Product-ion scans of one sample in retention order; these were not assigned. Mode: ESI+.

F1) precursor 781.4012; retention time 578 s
{"mzs": [201.049, 226.954, 255.151, 262.014, 267.076, 315.108, 357.148, 469.204, 567.312, 609.357], "intensities": [0.24, 0.20, 0.22, 0.20, 0.22, 0.38, 0.37, 0.21, 1.00, 0.24]}

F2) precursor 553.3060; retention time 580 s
{"mzs": [214.149, 216.925, 226.947, 543.384, 543.884, 550.335, 550.628, 551.120, 551.359, 551.622], "intensities": [0.33, 0.33, 0.33, 0.33, 0.36, 0.34, 1.00, 0.39, 0.51, 0.72]}

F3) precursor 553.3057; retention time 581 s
{"mzs": [186.133, 269.995, 333.080, 437.200, 510.331, 518.862, 550.369, 550.627, 551.060, 551.324], "intensities": [0.65, 0.75, 0.65, 0.65, 0.73, 0.68, 0.78, 0.94, 0.87, 1.00]}

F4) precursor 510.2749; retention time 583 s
{"mzs": [144.075, 243.170, 308.886, 371.160, 441.327, 499.851, 507.380, 507.498, 508.366, 508.547], "intensities": [0.08, 0.07, 0.08, 0.09, 0.08, 0.13, 0.07, 0.08, 0.12, 1.00]}

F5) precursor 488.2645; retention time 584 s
{"mzs": [158.965, 210.124, 217.065, 282.889, 319.807, 420.879, 442.198, 444.234, 477.342, 486.353], "intensities": [1.00, 0.91, 0.77, 0.79, 0.86, 0.77, 0.77, 0.98, 0.95, 1.00]}

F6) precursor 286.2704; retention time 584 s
{"mzs": [89.118, 153.090, 215.202, 241.145, 253.096, 267.135, 268.302, 273.738, 284.294, 284.329], "intensities": [0.50, 0.44, 0.47, 0.43, 0.41, 0.45, 0.30, 0.45, 0.48, 1.00]}

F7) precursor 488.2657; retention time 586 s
{"mzs": [226.952, 320.185, 336.856, 358.280, 386.376, 473.310, 485.800, 486.302, 486.348, 486.506], "intensities": [1.00, 0.29, 0.28, 0.37, 0.33, 0.37, 0.31, 0.31, 0.43, 0.44]}

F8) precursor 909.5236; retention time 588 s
{"mzs": [158.965, 226.949, 302.986, 550.418, 551.693, 584.230, 688.858, 839.494, 907.483, 909.520], "intensities": [0.54, 1.00, 0.22, 0.20, 0.21, 0.21, 0.20, 0.31, 0.32, 0.25]}

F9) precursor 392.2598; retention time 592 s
{"mzs": [116.052, 184.888, 253.875, 263.259, 325.167, 332.296, 340.668, 372.197, 389.260, 389.311], "intensities": [0.71, 0.73, 0.75, 0.76, 0.68, 1.00, 0.78, 0.76, 0.78, 0.73]}

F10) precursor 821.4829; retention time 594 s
{"mzs": [226.951, 313.275, 339.287, 357.294, 362.927, 539.296, 752.539, 817.501, 818.516, 819.508], "intensities": [1.00, 0.37, 0.45, 0.58, 0.36, 0.34, 0.41, 0.75, 0.70, 0.60]}

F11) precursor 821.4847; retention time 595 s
{"mzs": [265.258, 314.286, 400.067, 508.536, 539.292, 541.295, 591.485, 817.505, 818.521, 819.511], "intensities": [0.54, 0.42, 0.43, 0.44, 0.80, 0.48, 0.45, 0.76, 0.74, 1.00]}

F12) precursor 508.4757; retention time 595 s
{"mzs": [178.912, 182.862, 256.261, 256.302, 277.176, 281.145, 284.298, 285.297, 439.161, 506.563], "intensities": [0.43, 0.41, 1.00, 0.45, 0.44, 0.47, 0.42, 0.50, 0.47, 0.75]}

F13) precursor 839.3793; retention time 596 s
{"mzs": [158.963, 226.952, 301.212, 313.276, 566.886, 584.256, 617.505, 702.866, 770.845, 837.578], "intensities": [0.27, 1.00, 0.13, 0.19, 0.40, 0.17, 0.22, 0.36, 0.13, 0.15]}

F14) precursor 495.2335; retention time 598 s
{"mzs": [103.056, 158.969, 226.951, 242.280, 288.939, 294.932, 453.800, 470.870, 492.548, 493.544], "intensities": [0.15, 0.14, 1.00, 0.13, 0.16, 0.20, 0.16, 0.15, 0.31, 0.25]}

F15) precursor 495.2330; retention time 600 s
{"mzs": [226.953, 292.797, 294.938, 427.132, 492.536], "intensities": [1.00, 0.27, 0.43, 0.32, 0.32]}

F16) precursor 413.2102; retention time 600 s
{"mzs": [109.101, 171.011, 267.272, 301.149, 371.160, 378.880, 393.377, 411.301, 411.483, 413.207], "intensities": [0.92, 0.50, 0.53, 0.58, 1.00, 0.45, 0.42, 0.50, 0.47, 0.54]}

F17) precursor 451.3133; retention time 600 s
{"mzs": [145.076, 332.140, 339.109, 382.300, 385.227, 413.267, 414.270, 419.252, 430.073, 449.252], "intensities": [0.27, 0.26, 0.23, 0.23, 0.21, 1.00, 0.22, 0.25, 0.21, 0.23]}

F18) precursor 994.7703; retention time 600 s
{"mzs": [158.148, 158.965, 200.950, 226.950, 362.920, 430.918, 474.314, 522.596, 523.599, 524.600], "intensities": [0.06, 0.06, 0.06, 0.13, 0.11, 0.08, 0.08, 1.00, 0.46, 0.17]}

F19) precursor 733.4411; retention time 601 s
{"mzs": [135.053, 226.951, 263.127, 305.171, 405.202, 480.514, 634.878, 644.668, 651.893, 730.363], "intensities": [0.41, 1.00, 0.61, 0.54, 0.41, 0.41, 0.45, 0.41, 0.41, 0.41]}

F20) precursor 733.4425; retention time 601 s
{"mzs": [97.879, 220.973, 226.947, 362.927, 415.894, 418.268, 430.914, 494.574, 701.963, 731.546], "intensities": [0.45, 0.49, 1.00, 0.61, 0.50, 0.47, 0.53, 0.54, 0.47, 0.55]}

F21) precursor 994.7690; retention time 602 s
{"mzs": [158.965, 226.955, 294.940, 301.218, 390.015, 422.470, 456.837, 522.596, 523.595, 991.698], "intensities": [0.09, 0.22, 0.09, 0.07, 0.07, 0.07, 0.07, 1.00, 0.17, 0.10]}

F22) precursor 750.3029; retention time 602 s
{"mzs": [693.345, 709.379, 710.382, 711.379, 712.382, 713.379, 746.844], "intensities": [0.04, 1.00, 0.42, 0.54, 0.17, 0.03, 0.02]}

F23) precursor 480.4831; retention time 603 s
{"mzs": [100.994, 228.273, 256.294, 301.862, 389.100, 407.918, 410.910, 413.266, 438.249, 445.326], "intensities": [0.68, 0.73, 1.00, 0.82, 0.66, 0.61, 0.61, 0.61, 0.66, 0.74]}

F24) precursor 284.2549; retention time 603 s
{"mzs": [75.020, 146.857, 168.949, 171.100, 201.041, 203.035, 222.870, 248.248, 266.303, 268.307], "intensities": [0.89, 0.70, 0.74, 0.90, 0.79, 0.67, 0.77, 0.87, 0.80, 1.00]}

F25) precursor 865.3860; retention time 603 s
{"mzs": [158.966, 270.981, 362.932, 430.910, 530.521, 583.249, 609.258, 767.357, 841.278, 865.379], "intensities": [0.87, 0.96, 0.55, 0.59, 0.55, 0.73, 1.00, 0.94, 0.59, 0.53]}

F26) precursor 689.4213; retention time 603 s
{"mzs": [158.966, 226.950, 241.124, 252.875, 306.892, 435.305, 498.906, 507.808, 566.577, 687.649], "intensities": [0.91, 0.87, 1.00, 0.83, 0.89, 0.89, 0.85, 0.87, 0.83, 0.87]}

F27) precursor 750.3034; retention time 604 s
{"mzs": [693.346, 694.355, 695.340, 709.379, 710.383, 711.379, 712.379, 713.394], "intensities": [0.06, 0.03, 0.03, 1.00, 0.50, 0.46, 0.17, 0.02]}

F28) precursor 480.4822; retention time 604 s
{"mzs": [110.059, 135.002, 158.964, 200.950, 226.949, 226.979, 242.283, 328.224, 395.270, 465.211], "intensities": [0.72, 0.72, 0.77, 0.75, 0.83, 1.00, 0.80, 0.72, 0.80, 0.72]}

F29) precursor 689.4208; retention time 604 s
{"mzs": [158.964, 200.973, 214.254, 226.951, 254.278, 265.155, 284.814, 294.932, 435.288, 686.584], "intensities": [0.77, 0.72, 0.90, 1.00, 0.78, 0.75, 0.75, 0.72, 0.78, 0.87]}

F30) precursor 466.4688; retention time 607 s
{"mzs": [223.091, 242.282, 255.115, 288.856, 329.250, 330.921, 352.799, 353.799, 399.254, 464.308], "intensities": [1.00, 0.71, 0.71, 0.75, 0.80, 0.80, 0.64, 0.73, 0.71, 0.66]}

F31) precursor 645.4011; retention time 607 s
{"mzs": [147.114, 226.952, 326.875, 332.925, 347.169, 378.901, 440.161, 590.510, 642.370, 643.501], "intensities": [0.56, 1.00, 0.60, 0.60, 0.66, 0.59, 0.55, 0.63, 0.63, 0.97]}

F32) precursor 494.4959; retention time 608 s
{"mzs": [185.024, 226.815, 226.957, 288.926, 352.277, 357.156, 460.819, 491.729, 492.444, 492.548], "intensities": [0.37, 0.39, 1.00, 0.35, 0.35, 0.34, 0.40, 0.41, 0.39, 0.46]}

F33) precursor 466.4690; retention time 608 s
{"mzs": [216.920, 271.315, 329.329, 329.680, 332.965, 373.171, 385.186, 389.207, 404.343, 463.364], "intensities": [0.77, 0.70, 0.73, 1.00, 0.65, 0.70, 0.88, 0.65, 0.68, 0.95]}

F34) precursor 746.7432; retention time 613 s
{"mzs": [295.313, 362.927, 465.366, 653.326, 693.349, 694.352, 709.379, 710.380, 711.375], "intensities": [0.02, 0.03, 0.02, 0.03, 0.05, 0.02, 1.00, 0.34, 0.12]}

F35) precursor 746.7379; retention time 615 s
{"mzs": [693.346, 694.352, 709.378, 710.387, 711.380], "intensities": [0.04, 0.03, 1.00, 0.32, 0.15]}

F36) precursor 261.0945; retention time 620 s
{"mzs": [98.959, 106.062, 112.083, 150.988, 217.151, 259.019, 259.120], "intensities": [0.75, 1.00, 0.87, 0.75, 0.73, 0.75, 0.56]}

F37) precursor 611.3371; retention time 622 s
{"mzs": [226.955, 268.976, 283.260, 336.921, 510.863, 582.396, 595.552, 608.953, 609.455, 609.766], "intensities": [0.62, 0.51, 0.38, 0.85, 0.50, 0.66, 0.39, 1.00, 0.42, 0.40]}

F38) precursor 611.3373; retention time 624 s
{"mzs": [93.072, 200.952, 226.948, 270.978, 541.806, 546.159, 596.567, 600.442, 608.386, 609.079], "intensities": [0.48, 1.00, 0.59, 0.44, 0.51, 0.47, 0.40, 0.42, 0.39, 0.48]}

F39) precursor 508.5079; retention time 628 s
{"mzs": [162.939, 226.951, 238.906, 256.310, 270.316, 324.906, 371.160, 374.875, 506.368, 506.552], "intensities": [0.45, 0.47, 0.53, 0.50, 1.00, 0.52, 0.91, 0.50, 0.49, 0.86]}

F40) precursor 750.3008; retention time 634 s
{"mzs": [226.950, 693.351, 694.351, 709.379, 710.381, 711.378, 712.384, 713.384, 746.849, 747.847], "intensities": [0.03, 0.04, 0.04, 1.00, 0.52, 0.51, 0.24, 0.04, 0.08, 0.06]}

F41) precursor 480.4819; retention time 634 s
{"mzs": [158.016, 158.966, 226.947, 233.076, 361.324, 411.112, 441.299, 442.325, 453.213, 477.421], "intensities": [0.38, 0.34, 0.37, 0.34, 0.41, 0.36, 1.00, 0.43, 0.46, 0.48]}

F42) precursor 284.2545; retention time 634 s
{"mzs": [114.094, 123.148, 169.092, 175.093, 181.785, 210.878, 240.859, 243.134, 266.820, 268.308], "intensities": [0.78, 0.67, 1.00, 0.73, 0.75, 0.63, 0.65, 0.70, 0.72, 0.62]}

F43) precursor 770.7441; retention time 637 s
{"mzs": [158.965, 226.950, 362.929, 430.915, 431.910, 498.901, 566.890, 566.908, 567.881, 634.869], "intensities": [0.18, 1.00, 0.16, 0.28, 0.13, 0.48, 0.30, 0.20, 0.15, 0.14]}

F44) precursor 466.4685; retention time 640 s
{"mzs": [158.965, 226.956, 229.080, 229.194, 242.200, 242.293, 373.723, 400.143, 463.298, 463.779], "intensities": [0.49, 0.56, 0.56, 0.60, 0.57, 0.65, 0.61, 0.54, 1.00, 0.55]}

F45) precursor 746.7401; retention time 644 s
{"mzs": [158.965, 200.953, 226.951, 362.921, 404.239, 510.890, 631.457, 709.378, 710.386, 711.378], "intensities": [0.08, 0.14, 0.10, 0.10, 0.09, 0.08, 0.08, 1.00, 0.35, 0.16]}

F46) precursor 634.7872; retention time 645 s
{"mzs": [158.965, 226.951, 227.022, 362.926, 430.911, 498.902, 566.881, 631.431, 632.477, 632.530], "intensities": [0.29, 1.00, 0.09, 0.60, 0.59, 0.24, 0.10, 0.08, 0.08, 0.08]}

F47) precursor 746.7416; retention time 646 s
{"mzs": [200.951, 226.949, 252.874, 320.866, 329.278, 362.928, 495.287, 709.380, 710.379, 711.375], "intensities": [0.09, 0.13, 0.09, 0.09, 0.08, 0.09, 0.08, 1.00, 0.33, 0.10]}

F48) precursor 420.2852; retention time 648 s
{"mzs": [158.966, 213.260, 226.950, 252.111, 359.828, 360.321, 361.347, 362.338, 390.248, 406.988], "intensities": [0.82, 0.72, 1.00, 1.00, 0.74, 0.78, 0.80, 0.72, 0.77, 0.89]}

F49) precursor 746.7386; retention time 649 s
{"mzs": [158.965, 226.952, 275.117, 362.938, 693.345, 709.264, 709.378, 710.382, 711.380, 744.839], "intensities": [0.12, 0.14, 0.09, 0.14, 0.10, 0.11, 1.00, 0.37, 0.17, 0.12]}

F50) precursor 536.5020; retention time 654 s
{"mzs": [207.219, 215.994, 265.962, 267.191, 284.294, 285.293, 312.323, 471.800, 512.347, 534.557], "intensities": [0.35, 0.38, 0.33, 0.39, 1.00, 0.50, 0.40, 0.40, 0.42, 0.45]}

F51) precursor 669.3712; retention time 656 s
{"mzs": [146.116, 226.951, 283.265, 294.933, 362.930, 430.919, 603.547, 665.596, 666.973, 667.530], "intensities": [0.21, 1.00, 0.22, 0.21, 0.66, 0.31, 0.20, 0.27, 0.33, 0.30]}

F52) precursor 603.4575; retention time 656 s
{"mzs": [158.963, 175.112, 226.953, 272.208, 362.925, 430.917, 486.945, 551.427, 599.892, 603.461], "intensities": [0.46, 0.34, 1.00, 0.36, 0.52, 0.38, 0.38, 0.35, 0.35, 0.41]}

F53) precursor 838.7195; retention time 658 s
{"mzs": [158.963, 226.952, 362.923, 430.914, 498.897, 566.888, 583.247, 584.253, 702.871, 770.858], "intensities": [0.18, 1.00, 0.23, 0.58, 0.29, 0.43, 0.31, 0.17, 0.24, 0.25]}

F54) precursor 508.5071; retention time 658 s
{"mzs": [189.036, 226.950, 256.264, 371.158, 373.206, 439.150, 505.324, 506.371, 506.522, 506.563], "intensities": [0.32, 1.00, 0.44, 0.32, 0.33, 0.31, 0.32, 0.33, 0.34, 0.28]}

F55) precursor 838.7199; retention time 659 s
{"mzs": [158.963, 226.951, 228.955, 362.923, 430.914, 566.891, 567.887, 585.182, 634.879, 702.867], "intensities": [0.13, 1.00, 0.12, 0.13, 0.28, 0.33, 0.11, 0.12, 0.18, 0.14]}

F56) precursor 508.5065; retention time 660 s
{"mzs": [184.887, 226.949, 270.316, 312.324, 338.950, 371.168, 437.235, 473.780, 506.412, 506.534], "intensities": [0.74, 0.84, 0.45, 0.53, 0.40, 0.61, 1.00, 0.68, 0.39, 0.50]}

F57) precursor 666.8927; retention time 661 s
{"mzs": [226.951, 260.881, 352.935, 358.712, 362.925, 430.912, 498.898, 600.565, 603.542, 665.214], "intensities": [1.00, 0.16, 0.17, 0.15, 0.49, 0.35, 0.30, 0.15, 0.21, 0.16]}

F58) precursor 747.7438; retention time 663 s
{"mzs": [135.010, 226.948, 242.936, 320.864, 514.365, 694.334, 709.379, 710.384, 711.387, 744.821], "intensities": [0.09, 0.22, 0.09, 0.13, 0.11, 0.10, 1.00, 0.25, 0.26, 0.10]}

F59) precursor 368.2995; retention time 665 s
{"mzs": [185.892, 275.804, 282.315, 283.320, 285.296, 301.178, 308.336, 312.324, 326.340, 327.342], "intensities": [0.07, 0.06, 1.00, 0.15, 0.06, 0.09, 0.19, 0.06, 0.67, 0.12]}

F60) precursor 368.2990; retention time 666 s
{"mzs": [144.103, 151.154, 184.887, 282.315, 283.319, 301.172, 308.329, 325.329, 326.339, 327.344], "intensities": [0.08, 0.09, 0.08, 1.00, 0.44, 0.08, 0.09, 0.08, 0.66, 0.34]}

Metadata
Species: Cyanobacteria
Mass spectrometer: maXis
Preparation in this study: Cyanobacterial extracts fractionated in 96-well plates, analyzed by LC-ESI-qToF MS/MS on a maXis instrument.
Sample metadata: method: LC-ESI-qToF MS/MS, maXis
Data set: Cyanobacteria
